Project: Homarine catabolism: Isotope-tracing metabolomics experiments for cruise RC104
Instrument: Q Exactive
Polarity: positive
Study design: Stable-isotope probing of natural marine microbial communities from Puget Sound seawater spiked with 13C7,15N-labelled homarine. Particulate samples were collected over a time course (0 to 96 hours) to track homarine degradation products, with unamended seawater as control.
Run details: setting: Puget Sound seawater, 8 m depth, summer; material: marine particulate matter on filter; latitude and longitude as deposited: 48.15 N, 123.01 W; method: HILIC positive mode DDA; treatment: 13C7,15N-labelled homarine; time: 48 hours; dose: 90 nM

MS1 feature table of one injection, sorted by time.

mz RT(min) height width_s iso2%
151.042 9.97 3.7e4 15 -
189.123 9.97 3.6e4 32 -
333.879 9.97 2.1e4 23 -
184.057 9.97 1.9e4 22 -
216.963 9.97 1.3e4 13 -
132.496 9.99 7.4e4 11 -
73.532 9.99 5.2e4 76 -
172.037 9.99 5.0e4 29 -
139.123 9.99 4.0e4 283 -
73.077 9.99 2.0e4 15 -
272.134 9.99 1.9e4 15 -
147.095 9.99 1.9e4 18 -
135.109 9.99 1.6e4 9 -
174.994 9.99 1.3e4 18 -
173.092 10.01 7.9e4 16 -
132.130 10.01 5.2e4 14 -
239.957 10.01 5.2e4 29 -
132.243 10.01 2.4e4 15 -
132.083 10.01 1.6e4 5 -
218.113 10.03 3.7e4 49 -
763.007 10.03 3.3e4 12 -
84.058 10.03 3.0e4 15 -
132.121 10.03 1.4e4 14 -
199.014 10.05 2.0e4 13 -
131.711 10.05 2.0e4 10 -
95.049 10.07 4.5e4 31 -
226.159 10.07 2.3e4 20 -
194.045 10.07 1.9e4 19 -
216.096 10.07 1.1e4 12 -
165.055 10.09 7.5e4 20 -
176.128 10.09 4.4e4 15 -
167.154 10.09 4.3e4 35 -
97.040 10.09 1.6e4 18 -
734.043 10.09 1.3e4 6 -
135.018 10.11 9.3e4 6 -
91.055 10.11 4.1e4 15 -
119.049 10.11 2.7e4 16 -
116.985 10.11 2.5e4 11 -
242.020 10.11 1.3e4 10 -
339.345 10.14 3.9e4 141 -
115.059 10.14 3.1e4 10 -
88.022 10.14 3.0e4 15 -
103.051 10.14 3.0e4 8 -
260.197 10.14 2.8e4 19 -
246.054 10.14 2.8e4 12 -
156.032 10.14 1.9e4 13 -
120.024 10.15 5.0e4 10 -
135.025 10.15 4.5e4 15 -
84.058 10.15 3.8e4 22 -
178.122 10.15 3.6e4 30 -
195.013 10.15 3.6e4 10 -
172.007 10.15 3.5e4 11 -
130.050 10.15 2.3e4 14 -
187.144 10.15 2.1e4 24 -
217.107 10.15 1.8e4 12 -
170.048 10.17 6.8e4 29 -
82.538 10.17 6.4e4 16 -
135.193 10.17 3.0e4 15 -
112.095 10.17 2.2e4 7 -
99.056 10.17 1.8e4 12 -
73.029 10.19 7.4e4 17 -
233.124 10.19 6.3e4 12 -
67.042 10.19 2.5e4 41 -
127.050 10.19 2.1e4 34 -
759.013 10.21 7.6e4 25 -
141.000 10.21 7.5e4 91 -
135.027 10.21 4.4e4 21 -
247.100 10.21 4.0e4 28 -
135.090 10.21 3.8e4 9 -
94.544 10.21 3.7e4 16 -
135.087 10.21 2.6e4 13 -
114.055 10.23 8.8e4 18 -
139.042 10.23 3.2e4 10 -
65.023 10.23 2.4e4 16 -
735.041 10.23 2.3e4 12 -
131.073 10.23 2.3e4 7 -
120.024 10.25 8.9e4 10 -
755.019 10.25 6.8e4 32 -
102.128 10.25 3.9e4 160 -
98.097 10.25 1.8e4 10 -
62.019 10.27 5.4e4 13 -
95.050 10.27 3.4e4 21 -
215.089 10.27 2.6e4 9 -
123.677 10.27 2.3e4 23 -
135.068 10.29 6.8e4 20 -
135.065 10.29 5.1e4 24 -
61.011 10.29 5.1e4 20 -
135.023 10.29 5.0e4 14 -
134.644 10.29 4.6e4 11 -
134.972 10.29 2.9e4 7 -
105.074 10.29 2.5e4 10 -
757.016 10.31 7.6e4 32 -
183.084 10.31 6.7e4 28 -
163.092 10.31 3.4e4 31 -
718.021 10.33 5.4e4 67 -
88.022 10.33 4.9e4 10 -
135.070 10.33 4.6e4 24 -
62.019 10.33 3.9e4 10 -
172.133 10.33 3.0e4 21 -
761.010 10.34 4.7e4 29 -
129.446 10.34 3.5e4 6 -
87.045 10.34 3.4e4 13 -
115.557 10.34 3.2e4 42 -
217.107 10.34 2.5e4 27 -
132.076 10.34 2.3e4 10 -
128.687 10.36 3.8e4 10 -
99.056 10.36 2.2e4 34 -
215.089 10.36 2.1e4 13 -
101.071 10.39 4.8e4 12 -
134.901 10.39 4.2e4 14 -
84.058 10.39 4.0e4 19 -
88.040 10.39 2.9e4 16 -
206.139 10.39 2.7e4 13 -
93.045 10.39 2.4e4 241 -
242.222 10.39 1.9e4 24 -
185.128 10.41 5.8e4 16 -
198.965 10.41 4.6e4 31 -
340.123 10.41 3.9e4 12 -
265.929 10.41 2.3e4 11 -
106.053 10.41 2.1e4 45 -
226.159 10.41 2.0e4 67 -
212.074 10.41 1.5e4 6 -
135.019 10.43 6.9e4 20 -
135.077 10.43 6.2e4 9 -
193.089 10.43 5.3e4 13 -
71.038 10.43 4.7e4 53 -
142.010 10.43 2.7e4 10 -
274.187 10.43 2.2e4 17 -
101.083 10.43 2.2e4 18 -
262.145 10.45 5.7e4 17 -
188.128 10.45 3.4e4 31 -
716.025 10.45 3.3e4 60 -
722.016 10.45 2.3e4 12 -
244.081 10.45 1.9e4 10 -
196.097 10.45 1.6e4 15 -
222.116 10.47 3.3e4 18 -
115.087 10.47 2.9e4 18 -
140.021 10.47 1.9e4 6 -
143.154 10.47 1.8e4 42 -
218.964 10.47 1.4e4 14 -
105.090 10.49 3.8e4 49 -
158.117 10.49 3.7e4 23 -
130.159 10.49 3.0e4 32 -
148.112 10.49 2.6e4 79 -
129.446 10.49 2.6e4 6 -
235.213 10.49 2.5e4 14 -
167.958 10.49 2.4e4 9 -
167.049 10.49 2.3e4 10 -
237.091 10.49 2.2e4 9 -
105.074 10.49 1.9e4 18 -
259.147 10.49 1.6e4 8 -
720.018 10.51 2.9e4 68 -
823.066 10.51 2.6e4 54 -
239.159 10.51 2.1e4 6 -
257.989 10.51 1.5e4 17 -
157.170 10.51 1.4e4 11 -
130.050 10.53 9.3e4 28 -
280.058 10.53 5.1e4 15 -
186.149 10.53 2.4e4 8 -
261.144 10.53 2.2e4 29 -
161.107 10.53 2.1e4 87 -
151.131 10.53 1.9e4 76 -
199.180 10.53 1.8e4 26 -
578.561 10.53 1.8e4 32 -
144.004 10.53 1.3e4 14 -
90.061 10.55 3.0e4 23 -
165.058 10.55 2.1e4 17 -
202.107 10.55 2.1e4 38 -
172.097 10.55 1.5e4 13 -
136.022 10.55 1.4e4 19 -
151.042 10.57 4.6e4 16 -
232.044 10.57 2.9e4 57 -
165.960 10.57 2.2e4 64 -
394.049 10.57 1.8e4 20 -
315.050 10.57 1.5e4 18 -
292.927 10.57 1.5e4 9 -
162.128 10.57 1.4e4 36 -
182.077 10.57 1.2e4 11 -
201.011 10.57 1.2e4 14 -
88.064 10.60 6.7e4 72 -
821.070 10.60 2.9e4 33 -
875.570 10.60 2.4e4 9 -
173.059 10.60 1.8e4 47 -
239.159 10.60 1.4e4 5 -
204.098 10.60 1.0e4 5 -
93.055 10.62 5.9e4 20 -
80.050 10.62 1.7e4 21 -
204.087 10.62 1.1e4 20 -
313.053 10.64 3.2e4 17 -
84.058 10.64 2.6e4 14 -
473.553 10.64 2.0e4 20 -
505.048 10.64 1.4e4 20 -
277.089 10.64 1.4e4 7 -
172.116 10.64 1.2e4 8 -
267.926 10.64 1.1e4 11 -
97.029 10.66 7.9e4 17 -
202.093 10.66 6.9e4 16 -
300.165 10.66 6.8e4 18 -
145.049 10.66 3.0e4 22 -
127.039 10.66 2.3e4 25 -
91.040 10.66 2.3e4 23 -
247.165 10.66 2.1e4 30 -
358.510 10.66 1.8e4 45 -
871.576 10.66 1.7e4 21 -
215.089 10.66 1.4e4 16 -
201.096 10.66 1.3e4 9 -
212.074 10.66 1.1e4 8 -
85.029 10.68 6.3e4 16 -
163.060 10.68 5.2e4 20 -
202.100 10.68 4.8e4 18 -
658.066 10.68 3.5e4 40 -
220.961 10.68 2.0e4 60 -
577.562 10.68 1.7e4 13 -
315.880 10.68 1.3e4 13 -
422.547 10.68 1.2e4 17 -
877.068 10.70 5.4e4 42 -
366.498 10.70 2.2e4 9 -
247.129 10.70 1.7e4 19 -
194.070 10.70 1.4e4 20 -
69.045 10.70 1.1e4 22 -
209.052 10.70 1.1e4 13 -
211.978 10.70 9.7e3 8 -
472.555 10.73 1.7e4 25 -
879.065 10.73 1.6e4 45 -
309.551 10.73 1.4e4 35 -
216.094 10.73 1.3e4 15 -
184.057 10.73 1.2e4 11 -
501.053 10.75 7.3e4 44 -
714.563 10.75 4.1e4 28 43
289.041 10.75 3.8e4 33 -
443.058 10.75 2.7e4 24 -
95.050 10.75 2.5e4 25 -
555.554 10.75 2.4e4 44 -
167.049 10.75 1.4e4 16 -
266.160 10.75 1.3e4 9 -
605.062 10.77 8.7e4 41 -
606.061 10.77 8.4e4 25 -
608.058 10.77 7.5e4 22 -
497.059 10.77 7.2e4 58 -
419.552 10.77 6.7e4 26 -
450.047 10.77 5.3e4 33 -
553.557 10.77 3.9e4 21 -
86.084 10.77 3.9e4 68 -
552.558 10.77 3.8e4 23 -
364.551 10.77 3.6e4 20 -
366.548 10.77 3.4e4 23 -
503.051 10.77 3.2e4 33 -
174.988 10.77 3.1e4 63 -
310.053 10.77 2.9e4 30 -
421.549 10.77 2.9e4 21 -
610.055 10.77 2.2e4 32 -
248.124 10.77 1.9e4 38 -
314.544 10.77 1.9e4 32 -
825.063 10.77 1.5e4 12 -
452.045 10.77 1.3e4 26 -
175.123 10.77 1.1e4 12 -
499.056 10.80 8.9e4 61 -
395.047 10.80 7.2e4 30 -
418.553 10.80 7.0e4 24 -
337.051 10.80 6.4e4 31 -
417.554 10.80 5.6e4 21 -
604.064 10.80 5.0e4 32 -
341.045 10.80 4.6e4 25 -
365.550 10.80 4.1e4 36 -
712.566 10.80 2.9e4 27 -
869.080 10.80 2.1e4 39 -
710.570 10.80 1.8e4 17 -
215.089 10.80 1.7e4 9 -
369.494 10.80 1.6e4 13 -
184.037 10.80 1.3e4 8 -
275.955 10.80 1.1e4 9 -
745.092 10.80 1.0e4 16 -
217.963 10.82 8.9e4 69 -
442.059 10.82 6.5e4 50 -
549.064 10.82 6.0e4 33 -
344.041 10.82 5.8e4 42 -
420.550 10.82 5.4e4 21 -
313.545 10.82 4.2e4 18 -
310.550 10.82 3.8e4 24 -
159.149 10.82 3.2e4 11 -
171.994 10.82 3.2e4 52 -
416.556 10.82 2.9e4 25 -
495.063 10.82 2.8e4 40 -
115.059 10.82 2.7e4 53 -
137.115 10.82 2.5e4 185 -
762.024 10.82 2.1e4 20 -
274.201 10.82 2.1e4 27 -
360.507 10.82 2.0e4 60 -
611.053 10.82 1.7e4 22 -
234.041 10.82 1.4e4 43 -
390.054 10.82 1.2e4 16 -
107.087 10.82 9.8e3 15 -
871.077 10.84 8.8e4 42 -
209.980 10.84 6.6e4 63 -
870.079 10.84 6.3e4 28 -
311.548 10.84 6.3e4 28 -
609.057 10.84 5.5e4 32 -
389.056 10.84 5.2e4 37 -
236.986 10.84 3.9e4 65 -
713.565 10.84 3.6e4 37 -
392.051 10.84 3.6e4 23 -
660.063 10.84 2.7e4 57 -
367.547 10.84 2.6e4 37 -
874.572 10.84 2.5e4 26 -
872.575 10.84 2.4e4 32 -
602.016 10.84 2.1e4 19 -
238.984 10.84 2.0e4 65 -
741.097 10.84 1.9e4 49 -
199.007 10.84 1.7e4 33 -
878.067 10.86 3.3e4 39 -
234.989 10.86 2.7e4 55 -
819.072 10.86 2.6e4 48 -
711.568 10.86 2.5e4 30 -
873.573 10.86 2.2e4 39 -
178.040 10.86 1.2e4 19 -
133.968 10.86 1.2e4 11 -
274.274 10.86 1.1e4 13 -
603.065 10.88 3.0e4 43 -
359.508 10.88 2.9e4 16 -
201.123 10.88 2.5e4 24 -
186.964 10.88 1.5e4 50 -
184.967 10.90 3.7e4 58 -
554.555 10.90 3.2e4 23 -
449.049 10.90 2.4e4 15 -
600.019 10.90 2.2e4 48 -
817.075 10.90 1.9e4 49 -
295.927 10.90 1.7e4 9 -
234.133 10.90 1.1e4 18 -
101.108 10.93 8.1e4 18 -
329.134 10.93 7.4e4 32 -
723.051 10.93 6.3e4 57 -
558.051 10.93 2.2e4 39 -
397.044 10.93 2.0e4 49 -
215.088 10.93 1.8e4 23 -
184.057 10.93 1.1e4 16 -
174.994 10.95 6.2e4 57 -
312.547 10.95 5.8e4 35 -
84.058 10.95 2.6e4 9 -
714.027 10.95 1.8e4 33 -
260.987 10.95 1.7e4 60 -
143.064 10.95 1.6e4 53 -
187.978 10.95 1.0e4 8 -
199.961 10.95 1.0e4 7 -
223.096 10.95 9.8e3 13 -
160.073 10.97 2.6e4 13 -
114.055 10.97 1.5e4 16 -
579.560 10.97 1.3e4 16 -
550.562 10.97 1.2e4 15 -
185.128 11.00 4.0e4 17 -
208.984 11.00 2.6e4 49 -
761.026 11.00 1.8e4 19 -
211.978 11.00 1.2e4 12 -
130.069 11.00 1.2e4 9 -
189.123 11.02 3.3e4 32 -
246.170 11.02 1.2e4 10 -
160.977 11.02 1.1e4 12 -
126.037 11.04 1.8e4 35 -
173.092 11.04 1.7e4 19 -
147.092 11.04 1.5e4 39 -
169.028 11.06 7.3e4 44 -
288.940 11.06 1.7e4 26 -
218.964 11.06 1.7e4 44 -
449.048 11.06 1.5e4 11 -
101.071 11.06 1.4e4 17 -
234.108 11.06 1.3e4 9 -
103.077 11.06 1.2e4 14 -
204.123 11.08 7.9e4 33 -
221.957 11.08 7.8e4 68 -
147.076 11.08 5.5e4 31 -
175.108 11.08 5.1e4 15 -
140.011 11.08 4.9e4 33 -
305.003 11.08 1.8e4 28 -
183.030 11.08 1.8e4 22 -
133.968 11.08 1.7e4 27 -
199.180 11.08 1.4e4 36 -
346.054 11.08 9.8e3 5 -
185.980 11.10 5.9e4 65 -
138.022 11.10 4.1e4 49 -
278.140 11.10 3.8e4 14 -
173.021 11.10 3.6e4 34 -
124.006 11.10 3.3e4 47 -
184.984 11.10 2.4e4 62 -
157.987 11.10 2.3e4 39 -
367.497 11.10 2.2e4 51 -
128.983 11.10 2.1e4 50 -
200.001 11.10 2.0e4 71 -
762.023 11.10 1.8e4 18 -
356.117 11.10 1.6e4 10 -
153.984 11.12 4.8e4 87 -
195.013 11.12 4.6e4 75 -
251.111 11.12 2.7e4 18 -
253.183 11.12 2.6e4 16 -
128.071 11.12 2.2e4 29 -
599.021 11.12 1.9e4 35 -
250.068 11.12 1.8e4 30 -
260.055 11.12 1.4e4 14 -
216.095 11.12 1.3e4 38 -
277.144 11.12 1.1e4 8 -
125.020 11.12 1.1e4 9 -
69.045 11.12 1.0e4 10 -
